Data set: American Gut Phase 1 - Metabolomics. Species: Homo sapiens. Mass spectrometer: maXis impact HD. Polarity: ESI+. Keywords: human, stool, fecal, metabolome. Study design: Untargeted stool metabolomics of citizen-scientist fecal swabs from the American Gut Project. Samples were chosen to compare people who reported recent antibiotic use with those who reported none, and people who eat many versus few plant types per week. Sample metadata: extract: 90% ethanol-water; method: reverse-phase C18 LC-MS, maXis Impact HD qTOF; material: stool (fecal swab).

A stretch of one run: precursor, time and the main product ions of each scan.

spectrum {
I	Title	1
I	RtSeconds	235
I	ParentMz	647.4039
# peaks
89.0610	9
133.0853	11
177.1147	7
215.1282	100
216.1350	9
259.1573	14
303.1785	14
611.3644	9
629.3750	10
647.4075	17
}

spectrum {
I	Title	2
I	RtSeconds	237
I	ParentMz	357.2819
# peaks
95.0865	23
119.0846	25
121.0983	21
175.1501	16
193.1216	19
207.1381	18
215.1444	16
243.2109	20
247.1729	24
357.2800	100
}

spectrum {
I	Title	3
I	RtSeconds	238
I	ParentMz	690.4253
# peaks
133.0852	7
215.1292	58
216.1302	15
259.1520	8
303.1805	10
347.2104	6
655.3853	11
656.3942	5
674.4063	9
690.4247	100
}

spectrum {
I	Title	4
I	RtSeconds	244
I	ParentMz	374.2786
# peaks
119.0887	6
133.1027	8
145.1033	7
159.1171	15
199.1473	8
213.1615	7
355.2631	100
356.2689	31
372.3483	12
374.2808	5
}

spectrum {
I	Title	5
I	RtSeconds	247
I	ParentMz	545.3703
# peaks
124.0848	6
157.1363	7
166.0923	12
199.1335	16
235.1219	6
326.2643	7
411.2186	7
447.2453	8
543.3585	7
545.3724	100
}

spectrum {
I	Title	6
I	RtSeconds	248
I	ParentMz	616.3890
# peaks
229.1464	100
243.9436	37
245.9399	94
247.9308	42
250.9135	31
285.9485	52
290.9261	48
475.9945	56
540.0096	39
616.3967	63
}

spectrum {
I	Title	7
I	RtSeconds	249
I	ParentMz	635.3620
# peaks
89.0598	13
102.0697	6
133.0880	13
145.1033	5
146.0961	6
177.1165	8
199.1280	12
302.1639	6
389.7585	6
635.3597	100
}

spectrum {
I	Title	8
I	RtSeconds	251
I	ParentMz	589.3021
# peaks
333.1888	23
346.1934	31
348.2080	14
392.1973	9
406.2115	13
421.2371	14
464.2176	38
465.2223	38
466.2244	11
589.2998	100
}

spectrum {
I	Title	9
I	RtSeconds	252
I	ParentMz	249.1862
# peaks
79.0570	12
93.0677	12
97.0633	12
111.0803	9
149.0997	10
151.1189	8
161.1347	11
167.1077	9
239.1130	9
249.1832	100
}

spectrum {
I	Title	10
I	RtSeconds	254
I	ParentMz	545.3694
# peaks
87.0460	7
89.0590	6
158.0934	6
177.1166	10
189.1516	5
203.1753	6
447.2382	9
474.3275	6
542.3508	9
545.3668	100
}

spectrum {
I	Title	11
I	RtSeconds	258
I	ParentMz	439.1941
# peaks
180.1073	12
183.1053	19
200.1392	10
241.1607	18
279.2341	10
303.2030	10
379.1749	16
398.7580	15
421.2546	15
439.1877	100
}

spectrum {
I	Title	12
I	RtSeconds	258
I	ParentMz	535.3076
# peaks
88.0387	10
89.0611	4
116.1078	4
144.1018	10
419.2908	4
453.2958	4
513.2321	5
532.3636	19
533.3668	9
535.3100	100
}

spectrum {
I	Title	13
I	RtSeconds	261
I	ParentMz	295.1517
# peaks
87.0488	14
107.0841	9
135.0775	10
135.1199	10
153.1308	16
171.1350	11
233.1433	9
235.1282	23
258.2553	13
295.1507	100
}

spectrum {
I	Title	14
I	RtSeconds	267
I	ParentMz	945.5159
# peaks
215.1752	6
249.1863	6
339.2681	8
357.2387	5
357.2810	100
358.2844	35
359.2875	5
375.2912	11
767.5700	6
}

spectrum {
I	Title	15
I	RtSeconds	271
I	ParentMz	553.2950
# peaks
133.0849	16
199.1217	19
228.0723	13
453.3019	14
493.1862	13
511.2120	16
529.2166	100
530.2202	25
547.2280	26
553.2964	71
}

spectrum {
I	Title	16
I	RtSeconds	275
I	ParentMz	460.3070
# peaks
124.1274	12
147.1160	13
161.1341	13
258.1090	15
325.2511	32
351.2614	15
442.3017	12
451.2670	12
457.7979	12
460.3050	100
}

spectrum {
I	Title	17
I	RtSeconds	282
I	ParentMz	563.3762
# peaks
89.0585	3
133.0832	2
186.1161	2
208.0405	2
394.0789	2
487.3114	2
500.2639	2
505.3389	2
561.3262	2
563.3746	100
}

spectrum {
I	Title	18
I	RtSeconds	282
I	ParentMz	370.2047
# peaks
131.0148	12
143.0343	9
167.0248	10
181.1205	9
192.0337	17
206.1979	9
265.9461	10
310.1842	10
324.2006	18
370.2097	100
}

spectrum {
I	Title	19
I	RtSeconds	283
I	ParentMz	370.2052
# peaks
131.0587	10
132.0125	29
134.0255	9
185.1387	14
203.1801	9
238.9317	8
310.1817	26
324.1956	37
325.2042	10
370.2030	100
}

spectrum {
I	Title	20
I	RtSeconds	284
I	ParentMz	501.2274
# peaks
142.9393	100
188.0901	10
263.1601	9
290.7028	9
297.1393	15
322.1745	10
448.0685	9
498.2676	10
499.2742	12
501.2310	27
}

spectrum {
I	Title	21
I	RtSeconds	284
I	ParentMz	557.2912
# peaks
122.0204	6
131.0706	9
144.0787	7
163.1478	6
357.2802	10
505.3147	9
541.3976	9
554.3644	8
555.3393	8
557.2956	100
}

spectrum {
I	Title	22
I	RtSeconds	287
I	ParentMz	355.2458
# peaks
121.0999	4
141.0725	5
149.1331	12
161.0368	6
185.1321	5
225.0591	6
227.0853	7
337.0526	7
353.2429	6
355.2424	100
}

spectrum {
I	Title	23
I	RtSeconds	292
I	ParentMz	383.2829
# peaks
171.1386	100
172.1413	12
365.2526	11
}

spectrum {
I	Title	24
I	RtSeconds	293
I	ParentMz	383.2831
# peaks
171.1386	100
172.1427	15
365.2515	13
366.2584	6
}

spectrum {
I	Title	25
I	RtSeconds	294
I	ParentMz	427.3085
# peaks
171.1387	100
172.1422	13
409.2800	14
410.2875	5
}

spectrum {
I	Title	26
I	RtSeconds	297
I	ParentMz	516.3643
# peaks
89.0603	4
171.1388	100
172.1424	12
497.3338	18
514.3603	18
}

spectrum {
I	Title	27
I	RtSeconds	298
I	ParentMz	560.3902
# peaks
89.0606	5
133.0866	6
171.1386	100
172.1429	14
541.3589	16
542.3616	5
558.3851	36
}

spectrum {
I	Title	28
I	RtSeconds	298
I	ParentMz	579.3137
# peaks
87.0452	3
131.0703	3
192.1020	3
252.1207	4
389.1774	4
401.2885	6
420.2649	3
483.2927	5
577.3056	6
579.3116	100
}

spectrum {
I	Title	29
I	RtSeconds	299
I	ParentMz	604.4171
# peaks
89.0603	5
133.0862	6
171.1390	100
172.1418	10
585.3831	15
586.3865	5
602.4109	43
}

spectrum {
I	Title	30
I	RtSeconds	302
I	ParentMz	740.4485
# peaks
172.1437	1
595.3298	2
740.4492	100
}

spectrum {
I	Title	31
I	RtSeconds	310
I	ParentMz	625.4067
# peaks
245.9379	5
411.2511	13
540.0067	9
622.0290	100
623.0319	24
}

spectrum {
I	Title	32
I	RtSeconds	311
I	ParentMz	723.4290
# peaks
355.1605	4
407.2908	5
408.3200	6
411.2502	100
412.2534	33
413.2608	30
414.2789	5
721.3112	4
721.4473	7
}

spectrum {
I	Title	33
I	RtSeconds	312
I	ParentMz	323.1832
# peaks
129.0916	10
150.0637	8
151.1034	10
155.0336	10
177.1595	8
183.1769	9
197.1525	15
263.1645	11
277.1471	10
323.1807	100
}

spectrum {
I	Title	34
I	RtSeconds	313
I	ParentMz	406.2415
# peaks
93.0693	8
107.0841	11
121.1072	7
149.1331	100
207.1731	8
269.1784	8
329.1919	17
330.2148	11
349.2021	12
371.2654	7
}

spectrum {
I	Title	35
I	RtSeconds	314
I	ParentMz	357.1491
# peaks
111.9326	12
147.1183	10
187.0413	8
239.1884	9
300.2413	9
316.1795	8
325.1213	12
332.1887	13
355.2625	25
357.1459	100
}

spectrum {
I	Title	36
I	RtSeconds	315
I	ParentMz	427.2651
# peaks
216.0603	7
255.2494	6
285.2428	100
286.2511	18
365.2092	9
366.2214	5
408.2526	11
409.2432	4
427.2621	6
}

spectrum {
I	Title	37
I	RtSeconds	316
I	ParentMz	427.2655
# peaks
254.2545	16
285.2436	100
286.2446	13
365.2119	14
366.2082	8
405.1606	8
408.1330	9
408.2507	30
425.2332	15
427.2624	12
}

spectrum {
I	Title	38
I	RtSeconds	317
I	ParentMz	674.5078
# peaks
87.0440	29
125.0418	29
131.0699	42
155.1006	24
175.1347	23
251.1922	23
260.2713	25
357.1492	23
657.4779	33
674.5013	100
}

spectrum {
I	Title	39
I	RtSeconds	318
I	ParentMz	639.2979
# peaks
199.1563	61
200.1519	54
319.1924	44
401.2199	42
519.2510	42
521.2434	50
560.2797	51
595.3267	51
613.3444	47
639.2896	100
}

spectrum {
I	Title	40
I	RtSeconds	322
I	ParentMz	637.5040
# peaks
133.0837	27
157.0998	15
191.1814	17
227.2004	95
247.1733	21
357.2819	100
358.2841	16
375.2929	22
413.2648	19
519.2581	36
}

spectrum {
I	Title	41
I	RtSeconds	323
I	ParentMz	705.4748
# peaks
175.1499	7
215.1797	7
337.2533	16
355.2631	49
356.2677	10
357.2798	100
358.2817	23
373.2740	49
374.2788	14
375.2852	7
}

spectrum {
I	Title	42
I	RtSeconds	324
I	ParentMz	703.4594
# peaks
159.1136	7
213.1630	9
337.2545	33
338.2562	10
355.2650	100
356.2661	24
357.2781	40
358.2826	9
373.2741	83
374.2790	20
}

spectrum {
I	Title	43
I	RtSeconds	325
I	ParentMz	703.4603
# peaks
211.1488	7
213.1673	7
319.2440	8
337.2548	26
338.2544	9
355.2626	100
356.2669	34
357.2817	8
373.2743	93
374.2765	20
}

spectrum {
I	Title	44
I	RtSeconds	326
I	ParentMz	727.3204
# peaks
225.1631	13
310.2419	14
323.2636	13
413.2668	51
547.2553	13
665.3102	16
667.2896	24
668.2887	16
725.3359	55
727.3223	100
}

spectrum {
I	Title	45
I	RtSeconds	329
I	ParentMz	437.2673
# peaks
130.1273	4
147.1245	4
175.1503	6
299.2587	14
375.2278	6
389.1514	5
407.1579	5
417.3188	7
435.2253	8
437.2673	100
}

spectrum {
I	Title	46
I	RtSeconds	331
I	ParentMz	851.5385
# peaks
299.2609	8
380.2697	10
398.2834	9
433.3186	10
437.1892	13
437.2675	100
438.2675	21
439.2704	13
440.2769	9
441.2744	10
}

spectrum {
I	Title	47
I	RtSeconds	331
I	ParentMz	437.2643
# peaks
155.0120	6
268.2646	15
299.2589	100
379.2235	5
422.2668	9
437.2676	30
}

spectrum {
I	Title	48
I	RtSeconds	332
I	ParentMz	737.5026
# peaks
165.1241	4
297.1837	7
313.2680	4
379.1999	4
397.2708	6
437.2766	4
467.2530	4
735.3699	5
735.4534	4
737.5008	100
}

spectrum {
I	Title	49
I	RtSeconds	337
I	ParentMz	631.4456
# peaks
89.0602	6
133.0862	6
199.1704	100
200.1736	13
613.4153	9
631.4440	13
}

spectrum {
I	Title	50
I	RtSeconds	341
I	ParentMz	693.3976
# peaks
131.0725	10
319.1762	11
349.1822	12
350.1847	13
367.1953	10
371.1653	74
372.1666	15
690.4442	11
691.4578	16
693.4052	100
}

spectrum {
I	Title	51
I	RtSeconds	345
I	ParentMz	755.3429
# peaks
163.1478	16
276.1593	20
513.2810	33
633.3303	29
693.3494	29
695.3281	33
696.3300	25
751.4754	19
753.3633	73
755.3510	100
}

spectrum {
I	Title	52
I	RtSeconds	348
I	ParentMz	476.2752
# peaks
120.9669	19
195.0061	9
313.2700	31
314.2795	12
415.2237	20
416.2394	9
433.2345	90
434.2375	21
449.1574	10
476.2714	100
}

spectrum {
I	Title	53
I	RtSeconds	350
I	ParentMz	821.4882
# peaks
89.0593	8
133.0865	14
171.1374	11
177.1145	7
188.1006	7
215.1323	15
221.1413	7
281.2485	11
819.5309	12
821.4899	100
}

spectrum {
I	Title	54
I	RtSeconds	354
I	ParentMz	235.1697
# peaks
78.8791	2
81.0678	2
149.1279	1
173.0432	1
177.0965	1
179.0687	1
179.1076	10
180.1135	1
210.9570	1
235.1686	100
}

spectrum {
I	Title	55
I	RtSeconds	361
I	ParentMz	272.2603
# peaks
85.0255	9
188.0782	6
212.2377	54
230.2477	100
231.2524	34
241.2684	5
254.2441	8
255.2489	5
270.2572	5
272.2589	73
}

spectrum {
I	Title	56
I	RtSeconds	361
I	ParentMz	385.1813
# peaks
103.0875	10
107.0844	14
133.0651	21
157.0777	9
200.1509	7
304.1579	7
337.1979	7
360.2266	8
383.2740	6
385.1775	100
}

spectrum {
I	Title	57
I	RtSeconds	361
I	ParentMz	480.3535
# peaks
86.0989	10
104.1102	15
111.1183	10
125.0021	10
184.0736	39
240.0985	9
339.2924	100
340.2928	39
450.1596	9
462.2950	28
}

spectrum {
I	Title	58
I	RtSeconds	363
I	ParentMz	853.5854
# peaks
179.1319	7
227.1310	6
385.1771	10
492.2908	6
549.2919	5
673.3569	6
714.4404	5
793.3771	5
849.5512	11
853.5835	100
}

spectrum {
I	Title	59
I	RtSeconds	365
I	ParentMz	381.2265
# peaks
123.1207	5
227.0661	5
310.1785	7
321.2048	26
341.2073	6
359.3435	6
363.4401	5
379.1813	5
379.2400	6
381.2236	100
}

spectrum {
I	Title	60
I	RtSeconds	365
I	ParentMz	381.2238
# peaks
85.0272	4
109.1000	9
140.9173	5
172.0130	5
185.0299	5
203.1772	5
321.2047	21
341.1676	4
361.1967	5
381.2235	100
}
